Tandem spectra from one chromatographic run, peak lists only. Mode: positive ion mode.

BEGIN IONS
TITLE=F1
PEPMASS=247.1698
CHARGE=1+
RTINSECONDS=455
95.086 17
107.086 21
119.086 28
131.086 13
133.101 46
145.101 22
159.117 30
173.133 16
177.091 31
201.164 100
END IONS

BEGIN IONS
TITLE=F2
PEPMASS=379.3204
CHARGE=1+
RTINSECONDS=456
67.055 65
69.071 71
81.070 100
83.086 61
93.070 63
95.086 94
97.102 56
109.101 48
121.101 77
135.117 47
END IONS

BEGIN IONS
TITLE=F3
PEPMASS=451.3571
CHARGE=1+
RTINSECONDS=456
81.071 63
95.086 71
107.086 57
121.102 48
133.102 49
135.117 60
149.133 92
163.148 100
189.164 44
255.211 67
END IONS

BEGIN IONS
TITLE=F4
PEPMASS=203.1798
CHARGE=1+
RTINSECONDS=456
95.086 39
105.070 28
107.086 17
109.102 28
119.086 54
121.101 15
133.101 69
147.117 92
161.133 45
203.180 100
END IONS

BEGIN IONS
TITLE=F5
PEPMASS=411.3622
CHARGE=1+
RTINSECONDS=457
81.070 33
95.086 53
107.086 33
109.102 37
119.086 27
121.102 38
133.101 35
135.117 34
147.117 32
189.164 100
END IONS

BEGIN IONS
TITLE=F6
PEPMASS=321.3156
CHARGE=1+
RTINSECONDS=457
55.055 40
57.071 42
67.055 36
69.071 100
81.070 70
83.086 82
95.086 80
97.102 72
109.102 50
121.101 35
END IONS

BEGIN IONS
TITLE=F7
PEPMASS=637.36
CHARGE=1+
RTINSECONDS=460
522.231 51
536.247 16
537.254 74
538.261 53
553.285 94
554.288 19
555.270 16
571.296 100
572.300 19
573.312 53
END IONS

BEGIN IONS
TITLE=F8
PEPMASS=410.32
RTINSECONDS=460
57.071 18
69.071 100
81.071 13
83.087 28
95.087 14
201.129 13
228.151 11
267.175 11
284.179 58
285.183 24
END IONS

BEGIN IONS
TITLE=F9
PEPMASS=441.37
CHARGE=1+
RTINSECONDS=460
69.071 22
81.071 73
82.074 22
95.087 100
96.090 32
109.102 48
123.118 46
124.121 20
137.134 75
138.137 41
END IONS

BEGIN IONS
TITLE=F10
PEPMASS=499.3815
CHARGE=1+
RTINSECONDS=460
95.087 37
107.087 17
109.102 21
119.087 16
121.102 25
135.118 31
147.118 17
189.165 61
191.181 97
203.181 100
END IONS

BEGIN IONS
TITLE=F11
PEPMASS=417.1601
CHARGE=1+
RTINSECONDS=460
69.071 2
81.071 2
95.087 3
98.098 23
107.087 2
109.102 2
151.077 2
182.155 11
236.012 5
417.160 100
END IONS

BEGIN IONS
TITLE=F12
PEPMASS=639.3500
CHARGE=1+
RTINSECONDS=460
524.228 61
538.257 50
539.254 100
540.259 54
554.289 44
555.283 97
572.301 52
573.294 100
574.309 39
575.310 60
END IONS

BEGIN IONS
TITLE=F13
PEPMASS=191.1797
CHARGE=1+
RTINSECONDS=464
69.071 20
83.086 11
93.070 16
95.086 61
107.086 30
109.102 27
121.102 62
135.117 52
149.133 13
191.180 100
END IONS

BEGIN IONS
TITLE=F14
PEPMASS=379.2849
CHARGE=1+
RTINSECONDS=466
57.071 6
93.070 22
105.070 7
107.086 48
109.102 8
121.065 14
133.101 54
135.117 24
161.096 54
179.107 100
END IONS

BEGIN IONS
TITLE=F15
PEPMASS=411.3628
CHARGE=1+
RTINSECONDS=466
69.071 13
81.071 84
93.070 9
95.086 21
107.050 14
107.086 12
109.102 14
135.117 10
157.101 15
411.363 100
END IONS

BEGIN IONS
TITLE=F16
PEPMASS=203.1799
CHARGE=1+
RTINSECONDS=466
95.086 36
105.070 21
107.086 24
109.102 28
119.086 37
121.102 15
133.102 61
147.117 54
161.133 30
203.180 100
END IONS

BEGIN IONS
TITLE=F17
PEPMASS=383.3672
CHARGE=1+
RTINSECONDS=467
81.070 78
83.086 46
95.086 100
107.086 56
109.101 92
121.101 59
135.117 81
147.117 59
149.132 55
161.132 58
END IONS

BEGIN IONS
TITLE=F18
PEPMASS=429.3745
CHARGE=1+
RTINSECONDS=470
69.071 31
81.071 29
83.086 25
95.086 50
97.066 100
109.066 88
109.102 35
121.102 27
135.117 25
311.295 31
END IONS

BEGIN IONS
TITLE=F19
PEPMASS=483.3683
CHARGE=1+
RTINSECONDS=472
55.055 31
57.071 56
71.086 45
81.070 30
83.086 49
85.102 30
95.086 35
97.102 100
107.086 23
125.096 89
END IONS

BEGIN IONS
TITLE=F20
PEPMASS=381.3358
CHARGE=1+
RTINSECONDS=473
57.071 68
67.055 50
69.070 69
71.086 48
81.070 90
83.086 64
95.086 100
97.102 46
109.101 50
121.101 45
END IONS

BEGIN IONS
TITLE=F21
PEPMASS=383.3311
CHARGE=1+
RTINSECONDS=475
67.055 36
69.070 64
81.070 81
83.086 45
93.070 35
95.086 100
107.086 53
109.101 89
121.101 51
135.117 40
END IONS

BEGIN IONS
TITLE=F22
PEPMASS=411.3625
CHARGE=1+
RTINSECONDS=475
69.071 62
71.086 39
81.070 82
95.086 100
107.086 40
109.101 48
147.117 39
157.101 41
159.117 46
175.112 45
END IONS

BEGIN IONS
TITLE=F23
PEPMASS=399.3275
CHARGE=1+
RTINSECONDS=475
69.071 55
81.070 77
93.070 58
95.086 100
107.086 68
109.101 99
121.101 56
123.117 49
133.101 45
135.117 51
END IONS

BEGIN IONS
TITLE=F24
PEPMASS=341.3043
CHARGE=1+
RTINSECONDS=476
57.034 31
57.071 100
67.055 15
69.071 21
71.086 79
81.070 31
83.086 21
85.102 45
95.086 41
109.101 22
END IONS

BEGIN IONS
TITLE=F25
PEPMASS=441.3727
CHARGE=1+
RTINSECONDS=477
57.071 53
69.071 74
81.071 59
83.086 59
95.086 100
107.086 51
109.102 84
121.101 57
135.117 59
219.175 69
END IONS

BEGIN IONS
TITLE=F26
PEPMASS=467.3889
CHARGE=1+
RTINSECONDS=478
81.070 64
95.086 100
107.086 59
109.102 84
121.101 63
135.117 67
147.117 52
189.164 44
191.180 52
203.180 42
END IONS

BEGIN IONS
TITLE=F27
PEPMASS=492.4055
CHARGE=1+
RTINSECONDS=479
55.055 32
67.055 61
69.071 54
81.071 100
93.070 69
95.086 72
105.070 41
107.086 71
109.102 52
119.086 37
END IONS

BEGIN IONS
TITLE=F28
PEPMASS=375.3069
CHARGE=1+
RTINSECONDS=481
69.071 100
83.087 25
157.102 18
209.134 20
223.149 18
235.149 19
249.165 59
250.172 51
251.180 30
375.307 44
END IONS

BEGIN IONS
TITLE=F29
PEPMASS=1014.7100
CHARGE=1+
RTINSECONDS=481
1013.702 94
1014.705 100
END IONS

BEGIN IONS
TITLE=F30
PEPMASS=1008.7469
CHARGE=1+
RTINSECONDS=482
71.087 25
73.030 3
73.066 10
83.087 4
85.103 20
87.045 20
89.061 100
97.103 5
117.092 7
133.087 24
END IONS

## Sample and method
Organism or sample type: Euphorbiaceae
Mass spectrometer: Q-Exactive Plus
Preparation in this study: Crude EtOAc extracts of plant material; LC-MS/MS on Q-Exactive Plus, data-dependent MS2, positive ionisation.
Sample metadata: extract: ethyl acetate; setting: New Caledonia; method: Q-Exactive Plus, ddMS2, positive mode; material: plant crude extract
Project: New Caledonian Euphorbiaceae part2
Repository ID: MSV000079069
